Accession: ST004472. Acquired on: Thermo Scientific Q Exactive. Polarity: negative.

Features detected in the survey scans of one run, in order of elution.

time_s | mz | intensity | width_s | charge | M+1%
509 | 126.860 | 1.5e4 | 15 | - | -
509 | 235.121 | 1.1e4 | 30 | - | -
509 | 97.004 | 1.1e4 | 19 | - | -
509 | 112.051 | 1.0e4 | 18 | - | -
510 | 132.900 | 1.6e4 | 64 | - | -
512 | 133.077 | 1.3e4 | 43 | - | -
513 | 155.064 | 2.5e4 | 10 | - | -
513 | 146.909 | 1.4e4 | 21 | - | -
513 | 163.076 | 1.3e4 | 31 | - | -
513 | 268.924 | 1.1e4 | 9 | - | -
515 | 237.953 | 1.5e4 | 36 | - | -
515 | 376.906 | 1.0e4 | 9 | - | -
516 | 195.906 | 4.0e4 | 61 | - | -
516 | 272.883 | 2.3e4 | 52 | - | -
516 | 258.987 | 1.1e4 | 37 | - | -
516 | 244.961 | 8.9e3 | 18 | - | -
516 | 182.009 | 8.6e3 | 9 | - | -
518 | 119.035 | 5.0e4 | 7 | - | -
518 | 135.895 | 3.2e4 | 67 | - | -
518 | 118.927 | 2.3e4 | 73 | - | -
518 | 201.906 | 1.6e4 | 82 | - | -
518 | 156.030 | 1.1e4 | 37 | - | -
519 | 136.891 | 8.3e4 | 70 | - | -
519 | 154.014 | 1.2e4 | 6 | - | -
519 | 141.923 | 1.0e4 | 42 | - | -
519 | 123.045 | 9.3e3 | 19 | - | -
521 | 366.239 | 3.6e4 | 9 | - | -
521 | 192.911 | 1.6e4 | 54 | - | -
521 | 74.988 | 9.9e3 | 15 | - | -
524 | 114.934 | 4.6e4 | 73 | - | -
525 | 76.959 | 9.4e3 | 19 | - | -
527 | 141.070 | 7.7e4 | 74 | - | -
527 | 116.969 | 1.2e4 | 52 | - | -
527 | 140.035 | 9.7e3 | 6 | - | -
528 | 160.935 | 1.7e4 | 76 | - | -
528 | 234.158 | 1.0e4 | 16 | - | -
528 | 268.924 | 9.9e3 | 9 | - | -
528 | 143.915 | 9.5e3 | 12 | - | -
530 | 115.921 | 1.7e4 | 89 | - | -
530 | 182.012 | 1.4e4 | 97 | - | -
530 | 123.009 | 1.1e4 | 19 | - | -
530 | 339.927 | 9.9e3 | 9 | - | -
531 | 296.150 | 2.6e4 | 7 | - | -
531 | 236.129 | 1.6e4 | 6 | - | -
533 | 130.060 | 2.1e4 | 46 | - | -
533 | 276.943 | 1.0e4 | 18 | - | -
533 | 194.093 | 1.0e4 | 42 | - | -
533 | 153.030 | 8.4e3 | 13 | - | -
534 | 95.976 | 9.7e3 | 13 | - | -
536 | 147.022 | 2.9e4 | 110 | - | -
537 | 316.890 | 1.3e4 | 54 | - | -
537 | 156.030 | 1.2e4 | 6 | - | -
537 | 248.895 | 1.0e4 | 30 | - | -
537 | 73.012 | 9.0e3 | 13 | - | -
539 | 119.035 | 4.7e4 | 10 | - | -
539 | 294.903 | 3.2e4 | 125 | - | -
539 | 247.937 | 1.9e4 | 107 | - | -
539 | 286.890 | 1.7e4 | 149 | - | -
539 | 234.158 | 1.1e4 | 25 | - | -
539 | 225.062 | 1.0e4 | 10 | - | -
540 | 154.940 | 2.8e4 | 88 | - | -
540 | 312.823 | 1.0e4 | 19 | - | -
540 | 398.123 | 9.8e3 | 25 | - | -
540 | 181.025 | 9.4e3 | 27 | - | -
540 | 168.980 | 9.3e3 | 21 | - | -
542 | 159.939 | 1.8e4 | 169 | - | -
542 | 123.034 | 8.1e3 | 12 | - | -
543 | 141.070 | 7.9e4 | 28 | - | -
543 | 370.890 | 1.3e4 | 21 | - | -
543 | 400.867 | 1.1e4 | 10 | - | -
543 | 84.009 | 9.3e3 | 15 | - | -
543 | 250.939 | 9.2e3 | 7 | - | -
545 | 262.929 | 1.8e4 | 149 | - | -
545 | 178.934 | 1.3e4 | 107 | - | -
546 | 310.877 | 1.4e4 | 109 | - | -
546 | 331.875 | 9.5e3 | 33 | - | -
547 | 176.983 | 7.2e4 | 81 | - | -
547 | 206.950 | 3.2e4 | 144 | - | -
547 | 310.935 | 3.1e4 | 120 | - | -
547 | 272.921 | 2.1e4 | 137 | - | -
547 | 334.896 | 1.7e4 | 117 | - | -
547 | 265.929 | 1.2e4 | 49 | - | -
547 | 248.987 | 8.8e3 | 16 | - | -
547 | 197.154 | 8.6e3 | 9 | - | -
549 | 228.931 | 9.8e4 | 169 | - | -
549 | 376.906 | 1.4e4 | 68 | - | -
549 | 220.913 | 9.9e3 | 37 | - | -
550 | 325.165 | 1.1e4 | 31 | - | -
550 | 149.055 | 1.0e4 | 22 | - | -
550 | 294.000 | 1.0e4 | 9 | - | -
553 | 83.001 | 8.1e3 | 9 | - | -
558 | 265.903 | 1.8e4 | 138 | - | -
558 | 264.160 | 9.4e3 | 25 | - | -
558 | 326.909 | 9.2e3 | 12 | - | -
559 | 239.129 | 1.1e4 | 51 | - | -
561 | 223.919 | 1.4e4 | 82 | - | -
562 | 183.984 | 4.4e4 | 126 | - | -
562 | 252.930 | 3.1e4 | 98 | - | -
562 | 244.905 | 2.6e4 | 115 | - | -
562 | 164.071 | 2.1e4 | 129 | - | -
562 | 292.923 | 1.9e4 | 94 | - | -
562 | 379.881 | 9.7e3 | 19 | - | -
564 | 313.909 | 2.4e4 | 103 | - | -
564 | 289.891 | 1.5e4 | 92 | - | -
564 | 231.943 | 1.5e4 | 88 | - | -
564 | 182.020 | 1.1e4 | 39 | - | -
564 | 371.951 | 1.0e4 | 7 | - | -
564 | 235.121 | 9.4e3 | 18 | - | -
564 | 220.887 | 9.4e3 | 12 | - | -
565 | 273.917 | 3.3e4 | 109 | - | -
565 | 225.911 | 2.4e4 | 158 | - | -
565 | 146.909 | 2.2e4 | 79 | - | -
565 | 181.014 | 1.6e4 | 31 | - | -
565 | 223.134 | 1.1e4 | 18 | - | -
567 | 289.948 | 3.4e4 | 109 | - | -
567 | 105.955 | 1.1e4 | 15 | - | -
567 | 73.012 | 9.2e3 | 22 | - | -
568 | 186.958 | 2.4e4 | 67 | - | -
568 | 163.076 | 1.3e4 | 43 | - | -
568 | 84.009 | 1.2e4 | 9 | - | -
568 | 163.040 | 1.0e4 | 16 | - | -
570 | 207.945 | 7.5e4 | 120 | - | -
570 | 249.955 | 5.3e4 | 110 | - | -
570 | 368.976 | 1.5e4 | 79 | - | -
570 | 302.947 | 1.4e4 | 55 | - | -
570 | 250.940 | 1.3e4 | 27 | - | -
570 | 334.933 | 1.2e4 | 21 | - | -
570 | 197.154 | 1.0e4 | 18 | - | -
570 | 312.823 | 9.3e3 | 10 | - | -
571 | 358.894 | 1.1e4 | 18 | - | -
574 | 332.011 | 4.7e4 | 10 | - | -
574 | 204.099 | 2.5e4 | 9 | - | -
574 | 161.913 | 2.4e4 | 16 | - | -
574 | 189.900 | 1.5e4 | 9 | - | -
574 | 206.974 | 1.2e4 | 12 | - | -
574 | 223.028 | 1.1e4 | 33 | - | -
574 | 126.019 | 1.0e4 | 12 | - | -
574 | 124.040 | 9.1e3 | 12 | - | -
576 | 77.015 | 4.6e4 | 49 | - | -
576 | 196.983 | 1.5e4 | 98 | - | -
576 | 355.920 | 1.4e4 | 83 | - | -
576 | 305.922 | 1.3e4 | 28 | - | -
576 | 304.940 | 1.2e4 | 34 | - | -
576 | 167.035 | 1.1e4 | 42 | - | -
576 | 165.030 | 9.7e3 | 9 | - | -
577 | 103.003 | 9.6e3 | 18 | - | -
579 | 331.959 | 1.9e4 | 101 | - | -
579 | 295.085 | 1.3e4 | 37 | - | -
579 | 349.903 | 9.4e3 | 16 | - | -
580 | 184.968 | 2.0e4 | 172 | - | -
580 | 283.931 | 1.6e4 | 105 | - | -
580 | 130.095 | 1.1e4 | 13 | - | -
582 | 175.011 | 2.8e4 | 63 | - | -
582 | 307.892 | 1.5e4 | 42 | - | -
582 | 239.129 | 1.2e4 | 21 | - | -
582 | 269.212 | 1.1e4 | 70 | - | -
582 | 147.028 | 1.0e4 | 7 | - | -
583 | 141.030 | 1.4e4 | 42 | - | -
583 | 159.085 | 1.1e4 | 37 | - | -
583 | 167.983 | 1.0e4 | 7 | - | -
585 | 182.130 | 2.0e4 | 9 | - | -
586 | 141.070 | 9.6e4 | 10 | - | -
586 | 147.023 | 3.2e4 | 39 | - | -
586 | 157.871 | 1.3e4 | 32 | - | -
586 | 102.038 | 1.3e4 | 36 | - | -
586 | 150.015 | 1.2e4 | 10 | - | -
586 | 206.974 | 1.2e4 | 24 | - | -
588 | 185.963 | 2.2e4 | 97 | - | -
588 | 229.953 | 8.1e3 | 13 | - | -
589 | 180.941 | 1.8e4 | 56 | - | -
589 | 221.066 | 1.7e4 | 40 | - | -
591 | 120.987 | 2.2e4 | 26 | - | -
591 | 235.121 | 9.3e3 | 9 | - | -
592 | 140.965 | 1.3e4 | 13 | - | -
594 | 115.003 | 1.2e4 | 19 | - | -
595 | 140.964 | 9.0e4 | 21 | - | -
595 | 117.004 | 1.4e4 | 56 | - | -
597 | 228.957 | 1.6e4 | 58 | - | -
597 | 250.940 | 1.2e4 | 19 | - | -
598 | 243.938 | 1.4e4 | 50 | - | -
598 | 428.931 | 1.3e4 | 40 | - | -
599 | 262.907 | 2.5e4 | 137 | - | -
599 | 336.964 | 9.9e3 | 9 | - | -
601 | 216.902 | 2.6e4 | 18 | - | -
601 | 147.023 | 2.3e4 | 12 | - | -
601 | 121.072 | 2.2e4 | 12 | - | -
601 | 200.935 | 1.9e4 | 10 | - | -
601 | 370.889 | 1.3e4 | 49 | - | -
601 | 486.973 | 1.2e4 | 9 | - | -
604 | 201.928 | 1.2e4 | 49 | - | -
604 | 233.978 | 1.1e4 | 7 | - | -
605 | 77.015 | 4.8e4 | 22 | - | -
605 | 179.021 | 1.3e4 | 22 | - | -
605 | 154.026 | 1.1e4 | 10 | - | -
607 | 141.923 | 1.2e4 | 25 | - | -
607 | 356.011 | 1.2e4 | 10 | - | -
608 | 183.037 | 3.4e4 | 38 | - | -
608 | 124.004 | 2.6e4 | 116 | - | -
608 | 162.031 | 1.5e4 | 41 | - | -
608 | 398.123 | 1.5e4 | 39 | - | -
